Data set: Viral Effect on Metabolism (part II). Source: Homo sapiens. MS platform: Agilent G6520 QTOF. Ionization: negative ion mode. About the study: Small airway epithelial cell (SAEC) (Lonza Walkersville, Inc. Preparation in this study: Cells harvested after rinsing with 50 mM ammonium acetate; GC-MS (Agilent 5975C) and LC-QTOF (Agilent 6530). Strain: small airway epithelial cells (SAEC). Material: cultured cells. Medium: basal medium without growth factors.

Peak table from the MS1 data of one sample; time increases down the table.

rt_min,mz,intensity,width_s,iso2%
12.91,495.272,1.3e3,25,-
12.91,375.183,1.2e3,26,-
12.93,291.101,2.4e3,27,-
12.93,255.026,2.3e3,28,-
12.93,540.315,1.4e3,54,-
12.93,330.983,1.4e3,19,-
12.93,269.046,1.3e3,24,-
12.94,347.213,1.9e3,85,-
12.94,60.994,1.5e3,23,-
12.96,418.252,1.7e3,5,-
12.96,662.371,1.4e3,96,-
12.96,297.204,1.3e3,6,-
12.98,304.169,3.0e3,99,-
12.98,501.270,1.5e3,25,-
12.98,531.294,1.5e3,6,-
12.98,491.269,1.4e3,8,-
12.98,261.128,1.4e3,19,-
12.98,477.324,1.3e3,13,-
12.99,463.290,2.6e3,11,-
12.99,430.247,1.3e3,23,-
12.99,420.251,1.3e3,18,-
13.01,194.004,2.4e3,6,-
13.01,263.039,2.3e3,12,-
13.01,275.950,1.9e3,7,-
13.01,325.017,1.9e3,5,-
13.03,209.979,2.3e3,6,-
13.03,287.047,1.9e3,13,-
13.04,115.004,2.1e3,10,-
13.08,339.025,2.7e3,6,-
13.08,305.939,2.6e3,18,-
13.08,361.002,1.9e3,7,-
13.08,250.030,1.9e3,21,-
13.09,323.047,2.7e3,5,-
13.09,266.005,1.7e3,17,-
13.09,415.010,1.3e3,15,-
13.11,955.966,1.3e3,10,-
13.13,582.008,1.9e3,11,-
13.14,522.069,3.4e3,10,-
13.14,538.042,3.1e3,9,-
13.14,528.077,2.6e3,11,-
13.14,576.005,1.7e3,9,-
13.16,560.025,4.3e3,11,-
13.16,228.047,1.7e3,13,-
13.16,396.072,1.2e3,16,-
13.18,1038.127,2.5e3,9,-
13.18,566.036,2.1e3,11,-
13.18,1022.151,1.4e3,10,-
13.18,506.094,1.2e3,11,-
13.19,204.004,2.1e3,15,-
13.19,885.064,1.4e3,9,-
13.19,1060.110,1.3e3,9,-
13.19,392.993,1.3e3,11,-
13.21,430.982,1.8e3,17,-
13.26,289.965,4.2e3,19,-
13.26,722.040,1.6e3,15,-
13.26,380.099,1.2e3,15,-
13.28,273.992,3.1e3,19,-
13.28,684.081,3.0e3,16,-
13.28,724.070,1.3e3,8,-
13.29,273.240,1.7e3,22,-
13.29,271.084,1.5e3,10,-
13.29,182.043,1.5e3,4,-
13.29,329.958,1.5e3,19,-
13.31,583.350,1.4e3,5,-
13.33,471.264,1.5e3,8,-
13.33,530.304,1.4e3,6,-
13.34,460.304,1.7e3,7,-
13.34,472.253,1.7e3,11,-
13.34,167.022,1.5e3,8,-
13.34,409.278,1.4e3,30,-
13.36,516.288,1.3e3,19,-
13.36,511.289,1.3e3,7,-
13.38,489.281,3.8e3,83,-
13.38,470.253,2.1e3,80,-
13.38,637.341,1.5e3,15,-
13.38,174.959,1.3e3,11,-
13.39,503.279,2.3e3,50,-
13.39,391.244,2.0e3,26,-
13.39,583.345,1.4e3,12,-
13.39,501.270,1.3e3,7,-
13.39,621.350,1.2e3,34,-
13.41,345.086,1.8e3,16,-
13.41,230.993,1.5e3,19,-
13.41,397.152,1.3e3,27,-
13.43,418.252,2.0e3,56,-
13.43,244.906,1.6e3,14,-
13.43,529.283,1.6e3,65,-
13.43,462.279,1.6e3,14,-
13.43,565.322,1.5e3,13,-
13.43,420.250,1.4e3,12,-
13.44,662.371,1.5e3,83,-
13.44,477.319,1.3e3,14,-
13.46,635.358,2.1e3,84,-
13.46,450.311,2.0e3,87,-
13.46,276.223,1.5e3,40,-
13.46,263.105,1.3e3,17,-
13.48,488.282,3.1e3,53,-
13.48,463.282,2.5e3,28,-
13.48,339.032,1.6e3,47,-
13.48,444.244,1.5e3,22,-
13.48,472.258,1.5e3,20,-
13.48,530.306,1.5e3,20,-
13.49,365.229,2.1e3,14,-
13.49,460.301,1.7e3,11,-
13.49,297.202,1.6e3,35,-
13.49,152.014,1.3e3,8,-
13.49,505.276,1.3e3,33,-
13.51,242.080,3.8e3,15,-
13.51,244.057,3.5e3,14,-
13.51,271.024,2.1e3,21,-
13.51,297.205,1.4e3,9,-
13.51,388.133,1.3e3,29,-
13.51,277.060,1.2e3,11,-
13.53,280.983,1.5e3,46,-
13.53,406.246,1.3e3,35,-
13.54,461.286,3.9e3,82,-
13.54,78.960,2.4e3,16,-
13.54,274.054,2.0e3,12,-
13.54,513.287,1.8e3,45,-
13.54,293.178,1.7e3,141,-
13.54,474.268,1.7e3,16,-
13.54,502.254,1.6e3,24,-
13.56,95.962,1.2e3,18,-
13.58,472.252,2.0e3,20,-
13.59,291.101,2.9e3,80,-
13.59,516.295,1.4e3,14,-
13.59,195.034,1.4e3,26,-
13.59,381.188,1.2e3,9,-
13.59,531.290,1.2e3,29,-
13.61,359.199,1.5e3,65,-
13.61,263.102,1.4e3,25,-
13.61,269.043,1.2e3,20,-
13.63,580.961,2.9e3,10,-
13.63,688.948,2.9e3,9,-
13.63,474.272,1.9e3,16,-
13.64,253.070,2.0e3,6,-
13.66,607.383,4.1e3,446,-
13.66,309.082,1.3e3,21,-
13.68,638.951,4.1e3,10,-
13.68,230.992,2.1e3,32,-
13.68,365.233,1.5e3,7,-
13.68,490.282,1.4e3,13,-
13.69,530.966,3.6e3,10,-
13.69,480.969,3.0e3,13,-
13.69,499.284,1.2e3,13,-
13.71,444.250,1.5e3,11,-
13.71,621.353,1.4e3,65,-
13.71,392.241,1.4e3,65,-
13.73,244.906,2.1e3,58,-
13.73,663.359,1.7e3,34,-
13.73,462.282,1.5e3,34,-
13.74,209.069,2.6e3,123,-
13.74,517.282,2.0e3,22,-
13.74,232.924,1.9e3,32,-
13.74,180.992,1.7e3,25,-
13.74,130.995,1.3e3,8,-
13.76,60.994,2.0e3,29,-
13.76,495.270,1.2e3,36,-
13.79,430.246,1.3e3,73,-
13.81,430.972,2.8e3,16,-
13.81,463.287,2.7e3,44,-
13.81,255.026,2.3e3,82,-
13.81,271.023,2.3e3,9,-
13.81,236.862,1.5e3,52,-
13.81,339.036,1.4e3,12,-
13.83,514.299,3.2e3,83,-
13.83,517.286,2.3e3,80,-
13.83,326.851,1.5e3,66,-
13.83,516.288,1.5e3,21,-
13.83,257.046,1.3e3,42,-
13.83,540.314,1.2e3,33,-
13.84,497.273,1.7e3,43,-
13.84,444.245,1.7e3,42,-
13.84,446.253,1.4e3,25,-
13.84,531.280,1.3e3,16,-
13.86,538.958,3.2e3,15,-
13.86,271.019,2.1e3,7,-
13.86,365.230,1.9e3,17,-
13.86,232.921,1.7e3,6,-
13.86,499.275,1.2e3,28,-
13.88,474.279,1.7e3,14,-
13.89,310.878,1.4e3,54,-
13.89,280.986,1.3e3,21,-
13.91,274.053,2.0e3,42,-
13.91,471.262,1.9e3,35,-
13.91,313.079,1.8e3,13,-
13.93,297.104,2.9e3,13,-
13.93,180.988,1.7e3,9,-
13.93,130.994,1.4e3,65,-
13.93,420.253,1.3e3,27,-
13.93,375.186,1.3e3,6,-
13.94,377.189,1.2e3,37,-
13.94,565.314,1.2e3,16,-
13.96,347.211,2.1e3,87,-
13.96,583.348,1.8e3,95,-
13.96,619.330,1.3e3,46,-
13.96,195.038,1.3e3,11,-
13.96,337.233,1.3e3,22,-
13.96,381.183,1.2e3,28,-
13.98,334.143,1.8e3,83,-
